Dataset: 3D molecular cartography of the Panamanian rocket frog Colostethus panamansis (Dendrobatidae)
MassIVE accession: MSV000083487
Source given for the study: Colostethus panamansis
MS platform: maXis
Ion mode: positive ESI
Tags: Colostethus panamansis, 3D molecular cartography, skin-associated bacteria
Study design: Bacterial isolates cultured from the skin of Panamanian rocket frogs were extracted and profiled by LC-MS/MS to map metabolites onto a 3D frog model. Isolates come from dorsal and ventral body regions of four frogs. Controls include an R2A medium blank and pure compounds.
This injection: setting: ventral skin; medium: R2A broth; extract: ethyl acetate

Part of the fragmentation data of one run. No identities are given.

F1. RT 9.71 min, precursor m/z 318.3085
strong (>30%): 270.277
medium (5-30%): 118.086 150.062 271.282
weak (<5%): 122.081 161.095 168.070 256.257 272.292 300.291

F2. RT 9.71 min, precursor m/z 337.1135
strong (>30%): 167.071 335.181
medium (5-30%): 107.086 125.060 189.090
weak (<5%): 111.045 171.131 173.101 229.008 232.102

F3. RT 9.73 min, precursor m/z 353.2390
strong (>30%): 351.213
weak (<5%): 121.104 136.084 175.108 185.063 203.111 206.114 209.119 235.124 238.157

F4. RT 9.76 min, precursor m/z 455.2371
strong (>30%): 189.110 211.093 245.137 267.121
medium (5-30%): 125.096 171.100 212.094 268.122 285.135 452.265

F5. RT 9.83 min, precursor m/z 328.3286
strong (>30%): 97.069 131.081 163.111 177.119 181.123 191.106 209.119 295.130 308.295 310.303

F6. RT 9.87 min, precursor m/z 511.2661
strong (>30%): 133.100 211.095 229.158 237.098 249.150 267.120 285.128 393.229 509.273 509.310

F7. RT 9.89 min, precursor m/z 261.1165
strong (>30%): 96.999 105.030 107.087 141.050 159.119 169.084 201.123 226.036 228.015 228.044

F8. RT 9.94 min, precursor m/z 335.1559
strong (>30%): 95.084 101.062 105.036 144.007 149.058 150.060 291.197 333.166
medium (5-30%): 106.038 134.069

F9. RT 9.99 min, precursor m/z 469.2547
strong (>30%): 123.041 135.081 261.110
medium (5-30%): 161.091 173.095 191.104 207.138 228.134 259.168 467.224

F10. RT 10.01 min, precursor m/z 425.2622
strong (>30%): 99.044 175.117 183.107 218.146 227.143 307.145 367.207 392.328 423.200 423.240

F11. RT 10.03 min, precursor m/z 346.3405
strong (>30%): 298.310
medium (5-30%): 118.086 299.313 328.322
weak (<5%): 122.080

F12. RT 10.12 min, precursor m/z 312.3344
strong (>30%): 107.084 149.059 275.197
medium (5-30%): 105.036 123.045 129.071 133.066 149.097 179.146 294.314

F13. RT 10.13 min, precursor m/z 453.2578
strong (>30%): 119.083 193.119 261.110 395.170 451.266
medium (5-30%): 125.096 151.108 209.121 259.096 451.222

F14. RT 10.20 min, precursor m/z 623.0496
strong (>30%): 477.988 540.006 558.015
medium (5-30%): 393.972 413.978 415.973 455.988 457.982 475.994 541.011

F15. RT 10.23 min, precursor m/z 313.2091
strong (>30%): 149.059
medium (5-30%): 105.032 107.087 111.081 120.083 133.102 153.089 163.074 164.072 299.060

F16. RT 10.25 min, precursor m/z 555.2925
strong (>30%): 375.215 435.236 495.256
medium (5-30%): 159.115 233.185 315.188 376.213 436.236 496.258 553.284

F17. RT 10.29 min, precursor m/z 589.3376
strong (>30%): 189.111 213.111 227.127 401.218
medium (5-30%): 125.096 175.096 245.140 383.205 397.219 415.228

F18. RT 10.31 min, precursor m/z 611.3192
strong (>30%): 197.079 211.094 227.129 337.105 423.201 424.195 437.209 553.263 609.336
medium (5-30%): 433.217

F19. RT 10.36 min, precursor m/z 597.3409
strong (>30%): 211.097 409.223 595.343
medium (5-30%): 189.121 309.214 353.223 419.256 437.217 479.254 594.339

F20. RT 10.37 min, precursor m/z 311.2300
strong (>30%): 133.063 147.043 162.066 207.083 208.090 235.075 236.080 309.324
medium (5-30%): 137.059 252.073

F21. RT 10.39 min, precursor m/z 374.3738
strong (>30%): 326.343 327.345
medium (5-30%): 118.088 356.352
weak (<5%): 95.085 122.080 149.061 237.180 312.332 328.350

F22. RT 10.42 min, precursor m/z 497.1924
strong (>30%): 233.078 381.095
medium (5-30%): 277.068 377.228 378.238 382.093 437.253
weak (<5%): 157.084 234.082 305.102

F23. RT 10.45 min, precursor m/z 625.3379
strong (>30%): 622.029 623.031
medium (5-30%): 437.216 477.990 540.005 558.019
weak (<5%): 331.954 393.972 455.988 541.007

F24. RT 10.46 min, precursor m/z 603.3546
strong (>30%): 125.094 189.111 227.126 397.218 415.227 601.292
medium (5-30%): 291.195 379.206 585.329 601.370

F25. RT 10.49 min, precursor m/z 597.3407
strong (>30%): 353.196 409.220 595.347
medium (5-30%): 151.072 295.196 297.205 325.201 437.217 594.336 595.277

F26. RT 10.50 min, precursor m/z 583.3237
strong (>30%): 403.245 463.265 523.287 524.292 581.326
medium (5-30%): 175.146 261.224 343.222 404.247 464.267

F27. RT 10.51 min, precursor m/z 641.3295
strong (>30%): 325.197 337.104 437.193 461.252 521.271 581.299
medium (5-30%): 401.228 579.287 582.288 639.370

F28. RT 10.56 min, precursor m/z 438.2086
strong (>30%): 107.086 149.090 167.109 201.115 215.129 255.143 303.121 377.170 435.276 436.274

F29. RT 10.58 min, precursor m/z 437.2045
strong (>30%): 123.081 127.076 149.058 161.094 163.040 164.044 303.120 377.207 435.281
medium (5-30%): 99.078

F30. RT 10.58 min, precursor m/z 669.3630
strong (>30%): 489.283 549.297 609.325 610.329 667.367
medium (5-30%): 369.236 429.268 430.261 487.270 550.305

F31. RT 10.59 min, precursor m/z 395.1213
strong (>30%): 130.999 139.071 151.069 179.140 197.078 201.146 250.147 351.192 393.218 393.248

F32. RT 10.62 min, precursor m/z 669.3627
strong (>30%): 489.281 549.307 609.323 667.321
medium (5-30%): 159.116 173.132 367.248 429.264 550.307 610.328

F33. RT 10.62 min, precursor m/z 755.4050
strong (>30%): 437.194 695.363 696.367 753.460
medium (5-30%): 411.203 411.236 455.276 575.316 635.331 753.377

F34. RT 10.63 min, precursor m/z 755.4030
strong (>30%): 437.192 575.319 635.338 695.360 696.371
medium (5-30%): 438.197 515.302 576.321 636.358 753.429

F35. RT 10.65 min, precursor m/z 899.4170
strong (>30%): 839.382 899.423
medium (5-30%): 337.214 405.236 481.272 719.325 840.374 840.414 897.409 897.456

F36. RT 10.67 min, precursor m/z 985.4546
strong (>30%): 149.094 925.433 926.407 983.471 983.590
medium (5-30%): 157.108 236.148 338.198 805.358 927.441

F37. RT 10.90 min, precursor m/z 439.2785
strong (>30%): 319.220 377.228 379.245 437.248
medium (5-30%): 109.101 177.161 317.212 318.210 379.206 380.251

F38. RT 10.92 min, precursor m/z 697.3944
strong (>30%): 337.105 381.129 517.317 577.335 637.355 638.359 695.360
medium (5-30%): 457.289 575.318 636.352

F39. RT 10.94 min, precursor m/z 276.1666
strong (>30%): 202.123 203.128 220.097 260.128 261.134
medium (5-30%): 146.059 147.046 221.101 246.114 262.136

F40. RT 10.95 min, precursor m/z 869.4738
strong (>30%): 381.135 749.404 809.430 867.435
medium (5-30%): 337.102 689.384 690.387 747.385 750.419 810.431

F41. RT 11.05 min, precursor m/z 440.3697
strong (>30%): 133.087 177.111 283.176 379.244 423.329
medium (5-30%): 195.119 284.172 320.234 380.248 381.129

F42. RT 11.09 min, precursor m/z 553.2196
strong (>30%): 149.059 333.093 373.267 433.293 434.295 493.313
medium (5-30%): 431.165 431.282 491.295 551.319

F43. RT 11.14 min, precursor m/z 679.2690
strong (>30%): 337.104 365.135
medium (5-30%): 338.107 366.139
weak (<5%): 339.111 367.141

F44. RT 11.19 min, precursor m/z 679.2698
strong (>30%): 337.104 365.136
medium (5-30%): 338.107 366.139
weak (<5%): 367.140

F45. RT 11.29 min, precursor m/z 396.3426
strong (>30%): 133.086 239.148
medium (5-30%): 105.034 123.083 151.095 163.075 177.111 195.122 240.145 361.276

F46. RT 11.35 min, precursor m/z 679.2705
strong (>30%): 337.105 365.135
medium (5-30%): 338.107 366.139
weak (<5%): 367.142

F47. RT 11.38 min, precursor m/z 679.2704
strong (>30%): 337.104 365.136
medium (5-30%): 338.108 366.139
weak (<5%): 367.142

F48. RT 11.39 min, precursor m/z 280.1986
strong (>30%): 149.023 224.128
medium (5-30%): 121.029 150.025 152.108 195.087 225.135
weak (<5%): 109.102 150.094 167.037

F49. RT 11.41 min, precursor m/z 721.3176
strong (>30%): 365.136 379.151
medium (5-30%): 366.140 379.249 380.156 381.132
weak (<5%): 163.076 367.143 381.263 665.390

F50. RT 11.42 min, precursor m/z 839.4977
strong (>30%): 719.429 779.458 780.461 837.460
medium (5-30%): 659.415 717.414 720.440 777.438 778.446 837.274

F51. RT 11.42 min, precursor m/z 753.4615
strong (>30%): 633.399 691.398 693.416 694.420 751.423
medium (5-30%): 365.136 513.350 573.378 634.401 692.402

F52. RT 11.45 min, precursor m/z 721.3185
strong (>30%): 365.135 379.153 381.129
medium (5-30%): 133.084 247.206 291.233 366.139 380.154 381.261 665.379

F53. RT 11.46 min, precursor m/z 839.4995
strong (>30%): 659.414 719.442 777.441 779.454 780.463 837.460
medium (5-30%): 717.421 720.449 778.444 837.555

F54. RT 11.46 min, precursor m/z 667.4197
strong (>30%): 365.137 487.341 547.358 605.363 607.381 608.384 665.385
medium (5-30%): 327.248 545.344 606.363

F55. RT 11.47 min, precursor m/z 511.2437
strong (>30%): 233.077 261.109 301.141 389.194 508.326 509.342
medium (5-30%): 95.084 121.100 149.062 390.198

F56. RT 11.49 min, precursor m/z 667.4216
strong (>30%): 365.135 487.339 545.343 547.359 605.367 607.379 608.383 665.388
medium (5-30%): 548.363 606.362

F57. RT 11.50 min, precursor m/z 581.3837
strong (>30%): 459.306 461.321 462.326 519.329 521.344 522.346 579.352
medium (5-30%): 399.289 401.299 520.331

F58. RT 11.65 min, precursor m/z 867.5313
strong (>30%): 554.007 747.465 807.490 808.488 865.494
medium (5-30%): 687.441 745.452 805.472 806.473 809.493

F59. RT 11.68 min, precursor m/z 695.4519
strong (>30%): 515.368 575.389 633.397 635.414 636.418 693.419
medium (5-30%): 337.104 455.350 573.375 634.404

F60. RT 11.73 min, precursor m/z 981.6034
strong (>30%): 921.553 979.549
medium (5-30%): 859.495 861.526 919.539 920.541 922.560 923.553 977.553 978.542
